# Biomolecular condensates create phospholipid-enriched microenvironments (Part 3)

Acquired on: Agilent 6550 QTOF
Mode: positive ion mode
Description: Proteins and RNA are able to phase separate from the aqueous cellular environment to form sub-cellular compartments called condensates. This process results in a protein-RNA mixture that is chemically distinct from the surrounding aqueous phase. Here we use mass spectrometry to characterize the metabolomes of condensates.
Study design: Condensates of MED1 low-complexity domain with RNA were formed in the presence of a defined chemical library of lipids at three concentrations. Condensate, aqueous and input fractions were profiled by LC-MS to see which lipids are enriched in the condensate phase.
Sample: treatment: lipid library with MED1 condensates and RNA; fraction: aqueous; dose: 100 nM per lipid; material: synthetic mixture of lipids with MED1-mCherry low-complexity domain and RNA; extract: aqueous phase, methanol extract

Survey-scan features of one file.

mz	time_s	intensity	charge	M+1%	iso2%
291.197	1610	5.7e4	-	-	-
223.207	1611	3.8e5	-	-	-
209.191	1611	1.3e5	-	-	-
307.110	1611	8.2e6	1	11	2
293.094	1611	2.2e6	-	-	-
225.144	1611	1.3e6	-	-	-
321.125	1611	1.3e6	1	13	-
325.197	1611	9.7e5	-	-	-
237.108	1611	5.0e5	-	-	-
203.101	1612	2.3e5	-	-	-
209.185	1612	1.3e5	-	-	-
235.088	1612	1.1e5	-	-	-
197.148	1612	8.2e4	1	15	-
161.091	1615	2.5e5	-	-	-
294.097	1615	2.4e5	-	-	-
294.180	1620	2.8e5	-	-	-
310.237	1622	1.2e5	-	-	-
302.198	1624	1.1e5	-	-	-
293.177	1627	1.4e6	-	-	-
251.239	1627	3.7e5	1	19	-
279.161	1627	8.1e4	-	-	-
326.206	1630	2.1e5	-	-	-
209.154	1632	5.6e4	-	-	-
237.223	1633	2.3e5	-	-	-
312.191	1633	1.8e5	-	-	-
209.185	1634	1.3e5	-	-	-
343.107	1634	1.2e5	-	-	-
209.112	1634	1.0e5	-	-	-
345.065	1634	6.2e4	-	-	-
278.185	1635	1.1e5	-	-	-
269.140	1636	5.3e4	-	-	-
225.144	1637	1.3e6	-	-	-
325.197	1637	9.3e5	1	22	4
329.092	1637	8.5e5	-	-	-
221.113	1637	7.6e5	1	15	-
277.176	1637	5.2e5	-	-	-
235.165	1637	3.8e5	-	-	-
223.201	1637	3.6e5	-	-	-
203.102	1637	2.0e5	-	-	-
302.192	1637	1.1e5	-	-	-
169.081	1637	7.5e4	-	-	-
253.139	1637	6.9e4	1	16	-
292.109	1637	6.6e4	-	-	-
118.081	1637	6.3e4	-	-	-
249.103	1637	5.9e4	-	-	-
291.191	1637	5.2e4	1	26	-
255.118	1637	5.2e4	-	-	-
293.170	1638	1.4e6	1	20	-
311.182	1638	9.1e5	1	20	-
294.202	1638	5.4e5	-	-	-
237.108	1638	4.9e5	1	15	-
251.232	1638	3.6e5	-	-	-
161.091	1638	2.4e5	-	-	-
237.216	1638	2.2e5	-	-	-
219.133	1638	1.4e5	-	-	-
310.230	1638	1.1e5	-	-	-
239.158	1638	7.0e4	-	-	-
265.175	1638	5.7e4	1	20	-
224.210	1639	6.8e4	-	-	-
118.087	1639	6.7e4	-	-	-
278.179	1640	1.1e5	-	-	-
237.114	1645	4.9e5	1	16	-
149.024	1653	8.8e4	-	-	-
209.119	1664	1.1e5	-	-	-
315.082	1666	2.6e5	-	-	-
235.095	1673	1.3e5	1	11	-
292.115	1673	7.1e4	-	-	-
307.116	1674	8.8e6	1	12	2
321.131	1674	1.4e6	1	13	3
197.155	1674	9.2e4	1	15	-
239.164	1674	7.2e4	-	-	-
236.174	1674	6.9e4	-	-	-
311.181	1683	8.9e5	-	-	-
329.091	1683	7.8e5	1	12	-
251.232	1683	3.5e5	-	-	-
310.198	1683	2.2e5	-	-	-
310.230	1683	1.1e5	-	-	-
222.115	1683	1.1e5	-	-	-
277.175	1685	5.1e5	-	-	-
295.098	1685	5.5e4	-	-	-
165.085	1685	5.3e4	-	-	-
343.106	1686	1.1e5	1	14	-
149.018	1686	8.2e4	-	-	-
221.112	1688	7.4e5	-	-	-
237.107	1688	4.8e5	-	-	-
235.164	1688	3.7e5	1	17	-
294.173	1688	2.7e5	-	-	-
326.199	1688	2.0e5	1	16	15
322.128	1688	1.8e5	1	19	-
226.147	1688	1.8e5	-	-	-
278.178	1688	1.0e5	-	-	-
169.080	1688	7.4e4	-	-	-
295.105	1689	5.6e4	-	-	-
307.109	1691	8.7e6	1	11	-
225.144	1691	1.3e6	-	-	-
325.197	1691	9.0e5	-	-	-
294.201	1691	5.1e5	-	-	-
197.148	1691	9.0e4	-	-	-
239.158	1691	7.1e4	-	-	-
265.174	1691	5.9e4	-	-	-
209.148	1691	5.2e4	-	-	-
321.125	1692	1.3e6	-	-	-
223.200	1692	3.5e5	-	-	-
161.091	1692	2.3e5	-	-	-
237.216	1692	2.2e5	1	19	-
203.101	1692	2.0e5	-	-	-
253.138	1692	6.5e4	1	18	-
238.138	1692	5.6e4	-	-	-
293.170	1694	1.3e6	-	-	-
294.096	1694	3.1e5	-	-	-
312.184	1694	1.7e5	-	-	-
295.197	1694	1.2e5	-	-	-
252.235	1694	6.5e4	-	-	-
309.114	1696	1.8e5	-	-	-
209.185	1696	1.2e5	1	18	-
279.154	1696	7.5e4	-	-	-
238.111	1696	7.2e4	-	-	-
235.088	1697	1.3e5	-	-	-
292.109	1697	6.8e4	-	-	-
